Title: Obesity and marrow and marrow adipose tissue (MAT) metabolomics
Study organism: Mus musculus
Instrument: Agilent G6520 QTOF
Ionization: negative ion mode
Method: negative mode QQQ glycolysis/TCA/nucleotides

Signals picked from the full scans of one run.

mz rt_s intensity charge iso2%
173.960 907 6.9e2 - -
663.347 907 5.4e2 - -
485.266 907 4.4e2 - -
276.053 907 4.2e2 - -
282.251 907 4.0e2 - -
543.285 908 5.6e2 - -
257.935 908 5.4e2 - -
671.336 908 4.6e2 - -
727.363 908 4.0e2 - -
416.266 908 3.4e2 - -
173.956 909 5.5e2 - -
347.087 909 4.8e2 - -
136.936 910 4.6e2 - -
314.907 910 4.4e2 - -
403.189 910 3.2e2 - -
499.280 911 4.2e2 - -
532.312 911 3.6e2 - -
635.360 912 6.9e2 - -
473.264 912 6.4e2 - -
519.270 912 3.0e2 - -
418.232 913 5.6e2 - -
445.236 913 4.6e2 - -
545.298 913 3.6e2 - -
270.900 914 7.7e2 - -
514.299 915 5.1e2 - -
372.136 915 3.3e2 - -
673.341 915 3.2e2 - -
317.089 916 3.8e2 - -
368.884 916 3.6e2 - -
250.979 917 5.1e2 - -
176.048 917 5.1e2 - -
697.343 917 3.7e2 - -
112.052 917 3.3e2 - -
316.066 918 4.7e2 - -
136.933 918 3.3e2 - -
235.924 919 4.3e2 - -
330.921 920 4.8e2 - -
412.821 920 4.8e2 - -
528.297 920 3.9e2 - -
505.286 921 6.0e2 - -
419.216 921 5.5e2 - -
421.217 921 3.2e2 - -
442.869 922 5.3e2 - -
211.932 922 5.3e2 - -
491.264 924 6.2e2 - -
579.330 924 4.9e2 - -
663.337 924 4.0e2 - -
545.297 924 3.8e2 - -
490.279 925 6.5e2 - -
335.903 925 3.9e2 - -
313.910 925 2.9e2 - -
517.279 926 7.5e2 - -
338.898 926 4.5e2 - -
449.286 926 4.2e2 - -
440.878 926 3.3e2 - -
472.251 927 7.8e2 - -
446.238 927 5.7e2 - -
250.983 928 6.2e2 - -
490.285 928 6.0e2 - -
331.105 929 4.9e2 - -
172.838 929 4.8e2 - -
347.093 929 4.8e2 - -
201.802 929 4.5e2 - -
130.088 929 4.0e2 - -
350.864 929 3.8e2 - -
502.264 930 5.6e2 - -
532.313 930 4.4e2 - -
329.092 931 4.7e2 - -
172.842 931 4.3e2 - -
697.353 931 4.0e2 - -
227.202 931 3.8e2 - -
519.274 931 3.4e2 - -
269.901 931 3.0e2 - -
473.265 932 5.2e2 - -
209.934 933 7.1e2 - -
458.227 933 3.5e2 - -
402.997 934 7.1e2 - -
372.868 934 4.6e2 - -
372.140 934 3.3e2 - -
514.291 935 4.8e2 - -
358.157 935 3.3e2 - -
248.046 936 5.4e2 - -
637.346 936 5.2e2 - -
579.327 936 3.9e2 - -
490.287 937 6.2e2 - -
371.871 937 5.9e2 - -
474.846 937 4.7e2 - -
418.232 937 4.5e2 - -
214.914 937 3.2e2 - -
531.291 938 5.2e2 - -
290.909 939 7.3e2 - -
173.958 939 7.1e2 - -
505.278 939 6.9e2 - -
293.892 939 6.6e2 - -
531.301 939 6.5e2 - -
337.900 939 5.4e2 - -
119.036 939 5.2e2 - -
532.317 939 4.8e2 - -
253.217 939 4.3e2 - -
130.087 939 4.0e2 - -
304.067 939 3.7e2 - -
636.360 939 3.5e2 - -
665.332 939 3.2e2 - -
472.246 940 6.6e2 - -
502.260 940 5.5e2 - -
699.350 940 4.3e2 - -
398.864 940 4.0e2 - -
311.904 941 7.8e2 - -
504.290 941 7.1e2 - -
663.347 941 5.2e2 - -
421.226 941 4.9e2 - -
288.069 941 4.5e2 - -
335.908 941 4.3e2 - -
499.278 941 4.2e2 - -
434.301 941 3.9e2 - -
260.922 941 3.5e2 - -
729.359 941 3.0e2 - -
272.886 942 6.6e2 - -
153.869 942 5.7e2 - -
673.340 942 5.0e2 - -
519.279 942 4.1e2 - -
338.896 942 3.6e2 - -
546.319 942 3.2e2 - -
458.225 943 6.1e2 - -
253.018 943 5.3e2 - -
449.288 943 3.5e2 - -
339.033 944 8.0e2 - -
517.281 944 6.4e2 - -
415.180 944 3.9e2 - -
532.309 944 3.5e2 - -
136.934 944 3.0e2 - -
486.261 945 5.3e2 - -
339.038 948 7.6e2 - -
158.848 948 6.4e2 - -
168.989 948 5.4e2 - -
176.828 949 7.3e2 - -
490.279 950 5.8e2 - -
491.265 950 4.2e2 - -
474.254 951 5.2e2 - -
446.234 951 3.7e2 - -
116.072 952 8.1e2 - -
445.232 953 4.7e2 - -
471.257 953 4.2e2 - -
347.089 954 6.1e2 - -
137.035 954 3.7e2 - -
288.971 955 7.6e2 - -
259.930 955 5.9e2 - -
92.928 955 5.4e2 - -
344.000 955 4.1e2 - -
130.087 955 3.8e2 - -
176.826 956 6.8e2 - -
173.832 956 4.4e2 - -
673.333 956 3.3e2 - -
248.045 957 6.5e2 - -
331.101 957 4.1e2 - -
330.921 958 7.3e2 - -
110.900 958 5.1e2 - -
201.804 958 4.9e2 - -
59.014 959 8.5e2 - -
486.250 959 5.7e2 - -
345.089 960 7.8e2 - -
474.845 960 4.7e2 - -
460.234 960 4.7e2 - -
579.333 960 3.6e2 - -
697.354 960 3.6e2 - -
490.275 961 5.8e2 - -
259.925 961 5.7e2 - -
253.220 961 5.3e2 - -
663.340 961 5.1e2 - -
446.241 961 5.1e2 - -
371.867 961 3.9e2 - -
485.267 962 4.6e2 - -
253.022 962 4.5e2 - -
180.990 962 4.2e2 - -
395.871 962 3.2e2 - -
168.991 963 5.8e2 - -
464.265 963 3.4e2 - -
294.891 964 6.9e2 - -
663.355 964 5.2e2 - -
418.232 964 5.2e2 - -
155.946 964 4.4e2 - -
350.866 964 3.3e2 - -
673.348 964 3.2e2 - -
544.302 964 3.2e2 - -
504.298 965 6.6e2 - -
289.906 965 5.8e2 - -
412.829 965 4.3e2 - -
270.904 966 6.5e2 - -
449.285 966 6.1e2 - -
402.998 966 5.0e2 - -
330.919 967 5.7e2 - -
474.242 967 3.8e2 - -
397.866 968 4.3e2 - -
372.866 968 3.4e2 - -
477.267 969 4.0e2 - -
377.088 970 4.5e2 - -
637.333 970 4.0e2 - -
664.335 970 3.4e2 - -
153.869 971 4.5e2 - -
272.888 971 4.2e2 - -
